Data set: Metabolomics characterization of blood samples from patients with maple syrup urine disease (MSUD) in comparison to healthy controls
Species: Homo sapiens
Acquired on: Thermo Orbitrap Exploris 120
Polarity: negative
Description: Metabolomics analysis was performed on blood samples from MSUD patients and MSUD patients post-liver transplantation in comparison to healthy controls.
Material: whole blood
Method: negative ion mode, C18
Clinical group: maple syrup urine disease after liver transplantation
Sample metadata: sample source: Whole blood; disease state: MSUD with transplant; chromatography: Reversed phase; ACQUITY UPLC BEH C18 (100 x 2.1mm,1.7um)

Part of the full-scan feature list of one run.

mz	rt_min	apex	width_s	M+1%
187.0976	2.28	2.7e5	4	-
85.2496	2.28	9.6e4	3	-
369.3011	2.28	9.1e4	8	-
367.2440	2.28	8.2e4	17	-
913.5153	2.28	7.8e4	3	-
816.5733	2.28	6.4e4	2	-
673.2647	2.28	5.8e4	2	-
267.2330	2.28	5.6e4	5	-
395.2664	2.28	5.5e4	5	-
762.5295	2.28	5.4e4	4	-
947.4659	2.28	4.7e4	1	-
264.1605	2.28	4.7e4	4	-
429.2858	2.28	4.3e4	2	-
433.2573	2.29	2.6e5	3	35
432.2611	2.29	1.6e5	2	-
765.2479	2.29	1.3e5	4	-
165.0384	2.29	1.1e5	7	-
227.0148	2.29	8.6e4	30	-
283.2433	2.29	7.2e4	3	-
305.2487	2.29	6.9e4	4	-
382.2450	2.29	6.8e4	3	-
359.2204	2.29	6.4e4	4	-
293.1395	2.29	4.9e4	5	-
227.0740	2.29	4.3e4	4	-
169.0870	2.29	4.3e4	2	-
894.6231	2.29	1.0e5	16	56
672.2715	2.29	8.3e4	2	-
673.4814	2.29	7.2e4	15	-
439.2732	2.29	5.6e4	12	-
174.0242	2.29	5.6e4	5	-
447.1344	2.29	5.4e4	3	-
891.5308	2.29	5.3e4	3	-
341.1089	2.29	5.1e4	5	-
303.2001	2.29	4.2e4	2	-
171.1027	2.30	5.6e5	4	-
157.1234	2.30	2.3e5	4	-
239.2016	2.30	1.5e5	4	-
325.2749	2.30	1.4e5	11	-
381.2471	2.30	1.3e5	5	-
415.3219	2.30	1.1e5	3	-
725.3225	2.30	7.8e4	3	-
597.3048	2.30	7.4e4	3	-
740.5237	2.30	7.3e4	18	-
129.9758	2.30	5.5e4	8	-
339.3269	2.30	5.2e4	9	-
204.0176	2.30	4.8e4	6	-
827.6002	2.30	4.4e4	8	-
596.5262	2.30	3.0e5	16	-
164.0420	2.30	5.0e4	2	-
841.5692	2.30	5.0e4	2	-
839.5638	2.31	4.9e5	20	-
590.3461	2.31	4.1e4	1	-
101.9337	2.31	6.0e5	8	-
522.2840	2.31	1.8e5	4	-
509.2887	2.31	6.9e4	3	-
583.5138	2.31	5.3e4	4	-
381.2318	2.32	2.4e5	3	19
353.2156	2.32	2.3e5	6	25
604.3624	2.32	2.0e5	3	40
502.2941	2.32	1.1e5	5	-
507.0308	2.32	4.8e4	3	-
489.2776	2.32	5.3e5	2	31
394.2631	2.32	3.3e5	23	26
435.2955	2.32	1.8e5	16	-
478.2592	2.32	1.3e5	3	-
431.2263	2.32	9.9e4	4	-
762.5081	2.32	8.4e4	14	-
760.5495	2.32	5.1e4	5	-
779.5678	2.32	4.4e4	1	-
127.0013	2.33	4.9e5	4	-
528.3098	2.33	3.5e5	4	30
599.5007	2.33	2.7e5	15	41
415.2637	2.33	2.4e5	3	29
376.1879	2.33	5.6e4	2	-
428.3383	2.33	5.6e4	2	-
116.0717	2.33	5.5e4	6	-
265.2173	2.33	5.4e4	4	-
822.6134	2.33	4.3e4	4	-
162.9399	2.33	4.3e4	4	-
801.5478	2.33	4.1e4	2	-
789.5483	2.33	1.3e5	10	-
504.2751	2.33	8.8e4	4	-
339.2540	2.33	5.8e4	7	-
515.1888	2.33	4.5e4	2	-
78.9189	2.34	7.5e5	43	-
66.0098	2.34	2.1e5	149	-
445.3323	2.34	2.1e5	4	29
425.2581	2.34	1.6e5	2	-
809.5169	2.34	1.1e5	13	-
285.2435	2.34	1.0e5	6	-
96.0203	2.34	7.3e4	30	-
607.4734	2.34	2.0e5	2	40
321.2107	2.34	1.8e5	2	-
441.2793	2.34	1.5e5	3	-
423.2730	2.34	1.2e5	3	-
582.5105	2.34	1.1e5	10	-
75.8085	2.34	1.1e5	2	-
393.2940	2.34	1.1e5	21	-
388.2106	2.34	9.7e4	4	-
939.5309	2.34	8.4e4	1	78
82.0285	2.34	7.2e4	24	-
333.2264	2.34	7.0e4	3	-
309.2050	2.34	6.7e4	3	-
622.5417	2.34	6.3e4	14	-
162.0296	2.34	5.1e4	4	-
339.2102	2.34	4.7e4	2	-
187.0612	2.34	4.4e4	4	-
101.0244	2.34	4.2e4	5	-
408.2611	2.35	6.2e5	3	17
385.2361	2.35	3.1e5	3	25
353.3061	2.35	1.8e5	5	-
635.5079	2.35	1.6e5	3	40
339.2329	2.35	1.5e5	4	-
358.2419	2.35	1.3e5	2	-
649.5229	2.35	1.0e5	2	-
174.0020	2.35	1.0e5	8	-
407.2647	2.35	9.5e4	3	-
856.5987	2.35	8.9e4	13	-
479.1951	2.35	8.8e4	4	-
371.2203	2.35	8.5e4	2	-
421.2800	2.35	7.5e4	11	-
313.2750	2.35	5.8e4	5	-
312.8230	2.35	5.6e4	11	-
758.5340	2.35	5.3e4	5	-
289.2192	2.35	4.2e4	1	-
380.2571	2.35	4.1e5	7	-
412.3433	2.35	1.7e5	5	-
360.1930	2.35	1.5e5	3	-
351.2213	2.35	1.3e5	2	-
950.6105	2.35	1.0e5	5	54
872.5855	2.35	8.6e4	12	-
469.2842	2.35	7.0e4	3	-
163.0374	2.35	5.6e4	2	-
421.3324	2.35	4.9e4	6	-
936.5945	2.35	4.3e4	11	-
398.3277	2.36	1.5e5	2	-
555.4420	2.36	1.3e5	15	-
435.2727	2.36	1.1e5	3	-
367.2855	2.36	6.3e4	4	-
168.0302	2.36	4.6e4	5	-
411.2517	2.36	4.4e4	3	-
458.3489	2.36	7.1e5	3	22
392.2924	2.36	7.0e5	37	-
788.5449	2.36	2.7e5	10	-
444.3331	2.36	1.0e5	3	-
498.3913	2.36	8.2e4	3	-
710.6134	2.36	6.8e4	18	-
388.2927	2.36	5.0e4	7	-
354.3379	2.36	5.0e4	2	-
854.5917	2.37	4.4e5	15	-
871.5820	2.37	1.3e5	6	-
410.3276	2.37	1.3e5	5	-
96.5125	2.37	7.4e4	14	-
716.5236	2.37	6.7e4	5	-
434.2766	2.37	5.7e4	2	-
778.5964	2.37	5.3e4	12	-
351.2905	2.37	2.5e5	5	35
815.5640	2.37	1.7e5	22	-
597.5295	2.37	1.3e5	14	-
573.4526	2.37	5.6e4	5	-
440.3746	2.37	4.7e4	2	-
239.0597	2.37	2.3e5	4	-
470.3488	2.37	2.2e5	2	27
424.3433	2.37	2.1e5	3	26
359.2415	2.37	1.1e5	4	-
566.3675	2.37	9.1e4	2	-
736.4925	2.37	7.7e4	12	-
173.0819	2.37	4.9e4	8	-
467.3744	2.38	2.2e5	4	41
537.4160	2.38	1.9e5	2	32
327.2907	2.38	8.2e4	9	-
335.2205	2.38	5.8e4	2	-
204.0855	2.38	5.7e4	10	-
306.1348	2.38	9.5e4	4	-
285.2711	2.38	9.3e4	11	-
363.2573	2.38	8.6e4	20	-
533.4574	2.38	8.3e4	1	-
568.3258	2.38	6.3e4	2	-
143.0212	2.38	4.7e4	10	-
559.4734	2.39	7.3e5	2	48
69.8084	2.39	3.0e5	3	-
611.5077	2.39	3.0e5	4	53
325.2387	2.39	2.0e5	2	-
539.4320	2.39	1.9e5	4	-
583.4734	2.39	1.6e5	1	-
364.2107	2.39	1.6e5	3	-
383.2646	2.39	1.3e5	2	-
340.2542	2.39	1.2e5	2	-
313.0787	2.39	1.2e5	2	-
381.2603	2.39	1.1e5	7	-
725.5942	2.39	8.7e4	4	-
563.5047	2.39	8.5e4	3	-
395.3895	2.39	7.3e4	18	-
69.8078	2.39	6.9e4	4	-
122.0234	2.39	6.8e4	9	-
173.0455	2.39	5.9e4	6	-
486.3711	2.39	5.8e4	3	-
339.2540	2.39	5.5e4	3	-
816.5701	2.39	5.3e4	8	-
683.5468	2.39	5.1e4	1	-
239.0674	2.39	4.4e4	7	-
557.3209	2.39	5.1e5	4	24
341.2505	2.39	4.0e5	4	32
636.3495	2.39	3.5e5	4	30
480.3097	2.39	3.2e5	3	29
455.1950	2.39	2.1e5	4	-
413.2909	2.39	1.9e5	4	-
347.2205	2.39	1.9e5	3	-
834.5223	2.39	1.8e5	10	39
625.5241	2.39	1.8e5	3	47
530.3020	2.39	1.7e5	3	-
456.1927	2.39	1.5e5	3	-
774.5657	2.39	1.4e5	2	-
883.6544	2.39	9.7e4	12	-
395.2471	2.39	8.9e4	4	-
457.1903	2.39	8.7e4	3	-
731.3073	2.39	8.5e4	3	-
652.3236	2.39	7.9e4	4	-
398.2768	2.39	6.9e4	4	-
85.0295	2.39	6.1e4	22	-
518.2889	2.39	5.8e4	1	-
117.0200	2.39	5.8e4	11	-
315.2350	2.39	5.4e4	4	-
112.0516	2.39	5.3e4	11	-
450.3154	2.39	5.0e4	3	-
138.5875	2.39	5.0e4	1	-
70.0593	2.39	5.0e4	3	-
158.9410	2.39	4.8e4	4	-
235.9698	2.39	4.8e4	2	-
399.2732	2.40	1.6e5	4	-
622.3347	2.40	1.5e5	6	40
626.2769	2.40	1.1e5	3	-
377.2100	2.40	1.1e5	2	-
582.3414	2.40	7.1e4	4	-
381.3374	2.40	7.0e4	4	-
353.3426	2.40	7.0e4	9	-
535.4736	2.40	7.0e4	3	-
844.5632	2.40	6.7e4	14	-
415.3218	2.40	6.1e4	2	-
641.0906	2.40	5.2e4	3	-
317.2505	2.40	5.2e4	9	-
203.0864	2.40	4.9e4	2	-
419.2834	2.40	4.9e4	2	-
448.3516	2.40	4.7e4	5	-
389.2827	2.40	2.5e5	4	28
860.6021	2.40	1.0e5	18	-
383.3167	2.40	8.3e4	7	-
556.4454	2.40	6.6e4	12	-
171.0284	2.40	6.3e4	6	-
199.1339	2.40	5.2e4	5	-
833.5188	2.41	3.5e5	9	-
566.3465	2.41	2.7e5	4	28
393.2853	2.41	1.1e5	28	-
863.6213	2.41	7.2e4	7	-
341.1089	2.41	7.0e4	10	-
583.3363	2.41	5.9e4	2	-
707.5945	2.41	2.3e5	10	-
112.9856	2.41	2.1e5	103	-
709.6108	2.41	1.3e5	15	-
355.2643	2.41	1.0e5	3	-
201.0420	2.41	6.2e4	3	-
451.2946	2.41	6.0e4	3	-
534.2813	2.41	6.0e4	3	-
247.0418	2.41	5.9e4	6	-
150.0263	2.41	4.9e4	5	-
237.9714	2.41	4.6e4	3	-
508.3496	2.41	1.1e5	16	-
306.1096	2.41	9.8e4	3	-
379.1582	2.41	8.8e4	3	-
564.3444	2.41	8.2e4	3	-
227.0741	2.41	5.5e4	6	-
884.6577	2.41	5.2e4	4	-
103.0401	2.41	5.0e4	12	-
771.5774	2.41	4.5e4	8	-
404.2676	2.41	4.5e4	6	-
116.0717	2.41	4.5e4	8	-
414.2944	2.41	4.2e4	2	-
802.5968	2.42	1.7e5	16	59
346.1773	2.42	1.0e5	2	-
333.2648	2.42	9.0e4	3	-
439.2734	2.42	8.9e4	2	-
608.3569	2.42	8.3e4	3	-
115.0401	2.42	7.3e4	18	-
842.5825	2.42	6.8e4	9	-
794.5644	2.42	6.4e4	9	-
177.0383	2.42	6.8e4	13	-
343.2662	2.42	5.8e4	6	-
951.6136	2.42	4.6e4	6	-
78.9189	2.43	7.5e5	7	-
855.5950	2.43	2.3e5	16	-
524.2769	2.43	1.9e5	3	-
742.4439	2.43	1.7e5	3	58
411.2731	2.43	1.0e5	4	-
96.0203	2.43	7.4e4	7	-
410.2769	2.43	6.1e4	4	-
293.1395	2.43	4.5e4	8	-
599.3204	2.43	5.0e5	3	31
447.3481	2.43	1.3e5	8	-
862.6175	2.43	1.0e5	10	-
521.3848	2.43	8.7e4	9	-
891.6789	2.43	4.6e4	6	-
840.5762	2.44	3.5e5	11	70
301.2175	2.44	8.8e4	4	-
255.2292	2.44	8.0e4	6	-
591.4630	2.44	7.6e4	8	-
185.0819	2.44	4.3e4	3	-
538.3516	2.44	1.1e5	3	-
640.3470	2.44	1.0e5	3	-
777.5524	2.44	8.5e4	5	-
295.2644	2.44	8.3e4	4	-
345.2820	2.44	7.1e4	6	-
273.9787	2.44	7.1e4	12	-
355.3218	2.44	7.0e4	4	-
578.3466	2.44	5.7e4	4	-
692.6199	2.44	5.5e4	10	-
397.3323	2.44	5.1e4	5	-
691.6077	2.44	4.2e4	6	-
96.6240	2.44	4.2e4	2	-
654.3626	2.45	1.6e5	3	38
359.2803	2.45	8.2e4	4	-
861.6052	2.45	6.5e4	8	-
389.2723	2.45	5.0e4	14	-
173.1183	2.45	5.0e4	9	-
450.3153	2.45	4.7e4	7	-
92.0128	2.45	4.5e4	2	-
201.9575	2.45	4.4e4	6	-
160.9355	2.45	5.5e5	16	-
508.2818	2.45	2.6e5	3	30
763.5968	2.45	2.1e5	13	54
789.4442	2.45	7.0e4	3	-
290.1147	2.45	6.1e4	3	-
390.2682	2.45	5.8e4	2	-
367.2853	2.45	4.3e4	4	-
421.2992	2.46	1.4e5	14	-
705.6233	2.46	1.4e5	26	-
133.0314	2.46	1.2e5	21	-
786.4701	2.46	8.1e4	2	40
327.2541	2.46	8.0e4	12	-
457.3173	2.46	7.5e4	2	-
604.3622	2.46	4.9e4	3	-
267.2330	2.46	5.6e5	4	21
826.5603	2.46	1.0e5	7	-
546.2815	2.46	8.1e4	4	-
473.3638	2.46	7.4e4	6	-
782.5336	2.46	6.2e4	8	-
779.5674	2.46	5.6e4	4	-
518.2866	2.46	5.4e4	1	-
822.6136	2.46	4.9e4	5	-
507.3812	2.46	4.7e4	4	-
740.4720	2.46	4.3e4	3	-
204.0855	2.46	4.1e4	3	-
726.5440	2.46	7.4e4	13	47
706.6361	2.47	1.6e5	15	-
423.3481	2.47	4.4e4	5	-
369.3123	2.47	7.6e4	3	-
461.3638	2.47	7.3e4	9	-
493.3900	2.47	6.8e4	7	-
394.3327	2.47	5.6e4	2	-
892.6809	2.47	4.1e4	3	-
119.0237	2.48	4.8e4	4	-
227.0741	2.48	4.1e4	4	-
569.3657	2.48	6.4e4	5	-
560.3359	2.48	5.7e4	2	-
388.2928	2.48	5.0e4	6	-
681.5790	2.48	5.0e4	7	-
168.0302	2.48	4.8e4	3	-
312.8229	2.48	4.8e4	8	-
217.0504	2.48	4.4e4	7	-
650.3678	2.49	1.3e5	4	36
466.2938	2.49	6.0e4	4	-
205.0140	2.49	5.5e4	5	-
293.2487	2.49	5.0e4	3	-
369.3010	2.49	4.8e4	5	-
101.9338	2.49	5.6e5	19	-
763.5450	2.49	7.0e4	2	-
117.0557	2.49	5.5e4	4	-
181.0718	2.49	4.8e4	11	-
104.0208	2.50	7.3e5	6	-
704.6200	2.50	3.0e5	28	-
719.5346	2.50	2.9e5	9	-
745.5501	2.50	3.0e5	9	-
736.5281	2.50	2.6e5	16	47
735.5568	2.50	2.1e5	8	-
449.3122	2.50	1.8e5	36	-
698.2867	2.50	1.3e5	3	33
767.2424	2.50	8.4e4	3	-
820.6418	2.50	6.1e4	13	-
84.3967	2.50	5.7e4	5	-
708.4457	2.50	5.2e4	2	-
682.3936	2.50	5.2e4	3	-
575.4683	2.50	5.0e4	4	-
749.5814	2.50	4.9e4	7	-
116.9209	2.50	4.7e4	5	-
85.2830	2.50	4.6e4	5	-
354.3096	2.50	4.6e4	2	-
540.3673	2.51	3.1e5	3	27
566.3830	2.51	1.9e5	5	30
358.2962	2.51	1.5e5	4	-
473.2827	2.51	1.4e5	3	34
85.1715	2.51	1.3e5	14	-
